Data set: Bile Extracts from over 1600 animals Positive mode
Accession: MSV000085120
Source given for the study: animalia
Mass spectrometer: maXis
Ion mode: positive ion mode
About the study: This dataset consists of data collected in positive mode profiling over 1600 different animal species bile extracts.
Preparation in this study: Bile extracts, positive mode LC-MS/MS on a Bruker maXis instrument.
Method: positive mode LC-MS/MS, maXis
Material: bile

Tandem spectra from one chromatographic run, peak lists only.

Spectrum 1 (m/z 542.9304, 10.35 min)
126.133 (6.49%) 134.016 (6.62%) 134.973 (17.92%) 134.999 (100.00%) 135.995 (9.34%) 158.960 (6.62%) 166.973 (5.02%) 200.939 (5.86%) 202.982 (7.39%) 270.975 (28.74%) 311.292 (8.86%) 336.984 (7.32%) 338.963 (8.23%) 496.520 (4.81%) 503.483 (12.13%) 504.427 (5.09%) 540.532 (8.58%)

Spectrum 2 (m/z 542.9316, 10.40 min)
134.998 (100.00%) 200.907 (3.66%) 200.935 (3.98%) 200.955 (4.62%) 202.987 (9.08%) 204.987 (3.61%) 226.951 (4.99%) 256.264 (11.04%) 256.832 (4.57%) 270.971 (11.41%) 311.277 (8.23%) 503.474 (12.90%) 503.494 (15.08%) 504.485 (5.89%)

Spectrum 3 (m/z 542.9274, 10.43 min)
134.967 (3.99%) 134.998 (100.00%) 136.002 (6.87%) 158.982 (3.56%) 200.951 (17.16%) 205.045 (3.09%) 226.960 (5.49%) 256.248 (4.68%) 270.976 (10.72%) 283.258 (3.13%) 499.293 (2.92%) 503.484 (9.18%) 504.495 (5.40%)

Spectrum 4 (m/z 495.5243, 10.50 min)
134.997 (14.97%) 156.983 (8.31%) 158.962 (30.32%) 178.053 (5.24%) 186.218 (21.63%) 200.236 (8.01%) 214.250 (35.62%) 215.217 (5.01%) 215.253 (7.93%) 226.949 (37.50%) 228.266 (13.70%) 242.283 (10.33%) 256.212 (5.01%) 256.270 (12.72%) 256.296 (37.57%) 284.322 (10.63%) 326.851 (6.21%) 495.523 (100.00%)

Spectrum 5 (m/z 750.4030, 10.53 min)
134.998 (23.08%) 158.960 (5.57%) 170.150 (3.54%) 175.109 (3.65%) 176.054 (3.49%) 216.058 (3.49%) 216.930 (3.75%) 226.944 (5.42%) 238.098 (3.70%) 243.942 (6.08%) 261.126 (3.44%) 270.974 (14.88%) 271.991 (5.37%) 274.900 (3.49%) 284.896 (3.75%) 294.895 (4.46%) 315.001 (3.59%) 335.171 (3.54%) 339.832 (3.44%) 469.316 (5.06%) 616.558 (8.51%) 617.563 (4.10%) 653.318 (4.15%) 685.424 (3.75%) 695.346 (4.25%) 709.235 (14.83%) 709.381 (100.00%) 710.302 (6.79%) 710.388 (48.24%) 710.714 (3.39%) 711.385 (56.64%) 712.328 (5.82%) 712.383 (15.89%)

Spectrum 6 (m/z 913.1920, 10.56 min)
134.999 (9.67%) 176.060 (3.43%) 216.917 (6.07%) 223.061 (12.88%) 225.047 (5.85%) 226.918 (3.78%) 226.950 (14.06%) 270.972 (4.79%) 285.007 (4.35%) 299.058 (12.22%) 300.065 (8.66%) 301.050 (7.91%) 302.057 (3.43%) 303.018 (4.22%) 303.062 (3.82%) 355.066 (17.19%) 356.064 (8.70%) 357.058 (7.69%) 358.974 (4.39%) 359.029 (11.38%) 360.030 (5.41%) 361.027 (3.78%) 371.086 (4.83%) 372.102 (4.48%) 372.940 (3.47%) 374.048 (3.56%) 375.075 (5.89%) 429.094 (3.78%) 430.011 (3.38%) 430.096 (7.34%) 431.094 (4.57%) 432.094 (4.35%) 436.920 (3.82%) 445.122 (4.79%) 616.939 (3.38%) 913.195 (100.00%)

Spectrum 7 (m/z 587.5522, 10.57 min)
132.983 (4.64%) 134.997 (30.05%) 158.963 (4.85%) 162.056 (3.45%) 177.042 (2.95%) 213.014 (3.41%) 244.987 (7.59%) 247.019 (7.17%) 270.984 (3.54%) 285.222 (2.95%) 314.929 (5.10%) 315.003 (9.36%) 521.394 (2.82%) 585.420 (3.37%) 585.527 (3.37%) 585.601 (3.37%) 587.552 (100.00%)

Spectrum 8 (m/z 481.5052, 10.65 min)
177.010 (2.40%) 186.218 (29.98%) 187.223 (3.91%) 212.996 (4.05%) 214.247 (30.44%) 215.254 (7.49%) 242.279 (25.81%) 243.282 (5.45%) 247.008 (2.62%) 270.254 (2.54%) 270.316 (19.78%) 271.319 (4.26%) 296.917 (3.58%) 313.228 (2.87%) 481.507 (100.00%)

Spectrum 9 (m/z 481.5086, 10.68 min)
109.094 (2.84%) 134.997 (4.88%) 137.028 (2.51%) 186.219 (13.51%) 214.247 (26.05%) 215.254 (4.42%) 242.239 (2.88%) 242.279 (24.55%) 256.254 (7.89%) 257.260 (2.74%) 270.309 (14.98%) 271.251 (2.61%) 271.319 (4.38%) 284.292 (13.68%) 285.292 (2.41%) 481.509 (100.00%)

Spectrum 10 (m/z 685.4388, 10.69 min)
129.989 (5.53%) 135.000 (20.86%) 153.014 (4.53%) 160.053 (4.67%) 162.044 (4.67%) 225.043 (10.13%) 227.033 (5.53%) 239.100 (4.53%) 285.019 (7.67%) 291.952 (4.93%) 317.206 (19.20%) 318.213 (4.73%) 319.220 (9.06%) 341.016 (5.60%) 355.059 (5.93%) 356.027 (5.47%) 359.014 (4.67%) 360.019 (7.87%) 361.027 (6.13%) 374.067 (5.27%) 476.982 (4.73%) 616.565 (5.53%) 685.436 (100.00%)

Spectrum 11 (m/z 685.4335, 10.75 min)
134.997 (8.03%) 137.994 (6.51%) 169.045 (6.74%) 175.151 (6.51%) 200.965 (6.21%) 218.897 (5.61%) 225.035 (9.62%) 226.944 (5.45%) 227.039 (7.20%) 227.960 (5.38%) 239.097 (6.74%) 270.980 (6.29%) 275.003 (5.61%) 301.214 (6.97%) 317.210 (7.65%) 355.053 (9.70%) 356.069 (7.73%) 359.018 (16.21%) 360.028 (5.15%) 371.918 (5.15%) 395.026 (5.30%) 415.041 (6.51%) 430.051 (5.08%) 616.569 (7.65%) 619.375 (6.37%) 619.534 (41.50%) 620.493 (5.76%) 620.544 (13.56%) 683.501 (5.45%) 683.555 (5.30%) 685.435 (100.00%)

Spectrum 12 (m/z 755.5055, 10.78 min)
158.961 (5.13%) 162.051 (3.77%) 213.022 (4.37%) 270.987 (3.82%) 469.315 (4.75%) 472.490 (5.30%) 496.182 (3.82%) 617.495 (3.99%) 619.527 (100.00%) 619.843 (3.77%) 620.532 (38.11%) 621.528 (11.30%) 686.602 (5.68%) 687.571 (3.77%) 687.606 (4.97%) 687.641 (3.99%) 689.603 (4.59%) 701.495 (4.10%) 711.380 (4.59%) 752.660 (5.73%) 753.663 (4.43%)
